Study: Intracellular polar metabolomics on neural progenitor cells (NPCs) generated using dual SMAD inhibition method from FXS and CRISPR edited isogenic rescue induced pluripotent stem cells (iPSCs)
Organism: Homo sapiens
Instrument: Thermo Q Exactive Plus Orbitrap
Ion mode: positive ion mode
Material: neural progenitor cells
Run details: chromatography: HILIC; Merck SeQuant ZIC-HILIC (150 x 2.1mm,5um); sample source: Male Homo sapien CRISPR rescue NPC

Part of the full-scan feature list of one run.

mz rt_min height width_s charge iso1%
186.221 0.12 4.9e4 6 - -
200.075 0.12 3.4e4 9 - -
205.108 0.15 3.7e4 9 - -
428.275 0.17 4.9e4 26 - -
184.144 0.17 4.1e4 13 - -
189.066 0.22 5.3e4 27 - -
181.108 0.22 4.0e4 14 - -
270.097 0.24 4.3e4 7 - -
369.428 0.24 4.3e4 23 - -
206.092 0.29 6.0e4 50 - -
178.132 0.31 7.5e4 29 - -
203.103 0.34 4.7e4 14 - -
270.315 0.34 3.8e4 12 - -
147.092 0.36 3.9e4 13 - -
237.163 0.36 3.5e4 13 - -
150.128 0.39 5.7e4 30 - -
240.113 0.39 5.0e4 12 - -
182.165 0.39 3.8e4 23 - -
169.133 0.41 6.2e4 19 - -
215.157 0.41 5.2e4 22 - -
104.110 0.41 4.9e4 13 - -
365.140 0.41 4.6e4 22 - -
213.113 0.41 4.2e4 23 - -
73.085 0.41 4.1e4 22 - -
156.991 0.41 4.1e4 22 - -
191.093 0.41 4.0e4 23 - -
100.051 0.43 5.5e4 33 - -
82.066 0.43 5.2e4 82 - -
236.103 0.43 5.2e4 51 - -
140.070 0.46 1.2e5 36 - -
176.082 0.46 5.1e4 16 - -
193.108 0.46 4.8e4 14 - -
208.097 0.46 4.1e4 19 - -
133.079 0.46 4.1e4 13 - -
339.373 0.46 3.8e4 6 - -
284.196 0.48 4.9e4 13 - -
321.131 0.48 3.7e4 16 - -
178.133 0.51 7.5e4 10 - -
203.139 0.51 4.2e4 33 - -
168.102 0.51 4.1e4 7 - -
